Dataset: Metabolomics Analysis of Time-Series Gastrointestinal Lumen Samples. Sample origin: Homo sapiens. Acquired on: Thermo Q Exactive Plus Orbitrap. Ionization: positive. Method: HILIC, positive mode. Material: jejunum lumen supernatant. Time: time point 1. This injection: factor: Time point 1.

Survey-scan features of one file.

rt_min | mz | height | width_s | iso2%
14.34 | 72.0810 | 3.9e5 | 13 | -
14.34 | 198.1774 | 2.1e5 | 4 | -
14.35 | 214.1504 | 5.3e5 | 2 | -
14.36 | 80.9481 | 3.3e5 | 3 | -
14.36 | 75.1000 | 4.3e5 | 4 | -
14.37 | 60.0448 | 1.5e6 | 5 | -
14.38 | 83.0606 | 8.9e5 | 3 | -
14.38 | 102.1280 | 4.8e5 | 4 | -
14.38 | 114.0917 | 3.5e5 | 2 | -
14.38 | 119.0688 | 3.3e5 | 32 | -
14.38 | 100.0776 | 1.8e5 | 11 | -
14.38 | 158.0304 | 1.4e5 | 3 | -
14.39 | 111.0920 | 5.6e5 | 5 | -
14.39 | 142.0042 | 2.2e5 | 13 | -
14.39 | 84.0810 | 1.4e6 | 5 | -
14.39 | 214.1127 | 1.8e5 | 18 | -
14.39 | 214.0642 | 1.6e5 | 5 | -
14.40 | 77.0386 | 1.7e6 | 1 | -
14.40 | 214.1481 | 6.3e5 | 11 | -
14.40 | 101.0793 | 5.8e5 | 2 | -
14.40 | 214.0711 | 3.1e5 | 10 | -
14.41 | 214.1443 | 4.7e5 | 3 | -
14.43 | 95.0494 | 4.2e5 | 8 | -
14.43 | 80.0497 | 2.4e5 | 18 | -
14.43 | 102.1280 | 5.0e5 | 5 | -
14.44 | 83.0606 | 8.4e5 | 2 | -
14.44 | 114.0917 | 4.1e5 | 8 | -
14.44 | 214.1163 | 1.4e5 | 4 | -
14.44 | 197.1677 | 2.5e5 | 1 | -
14.45 | 78.0421 | 1.4e5 | 2 | -
14.46 | 75.1000 | 4.3e5 | 3 | -
14.47 | 124.0873 | 1.3e5 | 8 | -
14.48 | 237.0779 | 1.3e5 | 6 | -
14.49 | 83.0606 | 7.4e5 | 4 | -
14.50 | 135.1020 | 6.4e5 | 21 | -
14.50 | 77.0387 | 2.1e6 | 9 | -
14.50 | 100.0792 | 1.9e5 | 4 | -
14.51 | 60.0448 | 1.0e6 | 3 | -
14.52 | 111.0920 | 5.5e5 | 4 | -
14.53 | 61.0400 | 2.5e5 | 12 | -
14.54 | 214.0307 | 5.2e5 | 3 | -
14.54 | 111.0920 | 5.4e5 | 2 | -
14.54 | 214.0364 | 2.8e5 | 1 | -
14.55 | 197.1679 | 2.1e5 | 1 | -
14.56 | 111.0920 | 4.7e5 | 2 | -
14.56 | 114.0917 | 4.0e5 | 3 | -
14.56 | 214.0676 | 1.9e5 | 2 | -
14.56 | 196.1618 | 1.4e5 | 5 | -
14.56 | 214.0340 | 6.4e5 | 9 | -
14.56 | 60.0448 | 8.1e5 | 3 | -
14.56 | 102.1280 | 4.7e5 | 3 | -
14.56 | 78.0421 | 1.5e5 | 10 | -
14.57 | 101.0793 | 5.8e5 | 3 | -
14.57 | 158.0304 | 1.6e5 | 3 | -
14.57 | 83.0606 | 6.8e5 | 10 | -
14.57 | 142.0041 | 1.6e5 | 2 | -
14.58 | 214.1493 | 5.8e5 | 2 | -
14.60 | 135.1019 | 5.6e5 | 6 | -
14.60 | 114.0917 | 4.1e5 | 3 | -
14.63 | 135.1020 | 6.0e5 | 4 | -
14.63 | 102.1280 | 4.8e5 | 5 | -
14.63 | 80.9481 | 2.2e5 | 5 | -
14.64 | 214.1479 | 6.9e5 | 23 | -
14.64 | 95.0494 | 4.1e5 | 16 | -
14.64 | 114.0917 | 4.0e5 | 1 | -
14.64 | 214.1499 | 4.7e5 | 3 | -
14.64 | 214.1430 | 1.8e5 | 3 | -
14.66 | 198.1773 | 2.1e5 | 4 | -
14.66 | 197.1668 | 1.8e5 | 1 | -
14.67 | 102.1280 | 4.1e5 | 1 | -
14.67 | 78.0421 | 1.4e5 | 7 | -
14.68 | 100.0788 | 1.5e5 | 10 | -
14.68 | 77.0387 | 1.9e6 | 9 | -
14.69 | 60.0448 | 7.7e5 | 6 | -
14.69 | 135.1019 | 6.6e5 | 3 | -
14.69 | 214.0300 | 4.3e5 | 8 | -
14.70 | 91.1232 | 1.4e5 | 25 | -
14.71 | 197.1679 | 1.8e5 | 1 | -
14.72 | 60.0447 | 9.4e5 | 5 | -
14.73 | 214.1167 | 1.4e5 | 4 | -
14.73 | 102.1280 | 4.3e5 | 6 | -
14.75 | 114.0917 | 4.6e5 | 9 | -
14.75 | 135.1019 | 6.5e5 | 2 | -
14.76 | 198.1772 | 2.5e5 | 3 | -
14.77 | 142.0042 | 2.0e5 | 19 | -
14.78 | 214.1445 | 4.7e5 | 2 | -
14.78 | 135.1019 | 7.2e5 | 2 | -
14.79 | 83.0605 | 6.0e5 | 2 | -
14.79 | 78.0421 | 1.3e5 | 3 | -
14.81 | 77.0386 | 1.5e6 | 1 | -
14.82 | 197.1674 | 1.8e5 | 1 | -
14.82 | 77.0387 | 1.8e6 | 4 | -
14.82 | 83.0606 | 6.0e5 | 6 | -
14.82 | 135.1019 | 5.2e5 | 3 | -
14.83 | 102.1280 | 4.1e5 | 1 | -
14.84 | 95.0494 | 3.6e5 | 9 | -
14.84 | 60.0448 | 8.2e5 | 9 | -
14.84 | 114.0917 | 3.9e5 | 2 | -
14.86 | 102.1280 | 4.1e5 | 3 | -
14.88 | 111.0920 | 4.0e5 | 2 | -
14.89 | 111.0920 | 4.1e5 | 1 | -
14.92 | 214.0299 | 4.1e5 | 3 | -
14.93 | 114.0917 | 4.3e5 | 5 | -
14.94 | 83.0606 | 6.3e5 | 4 | -
14.95 | 95.0494 | 3.2e5 | 4 | -
14.98 | 135.1019 | 6.7e5 | 4 | -
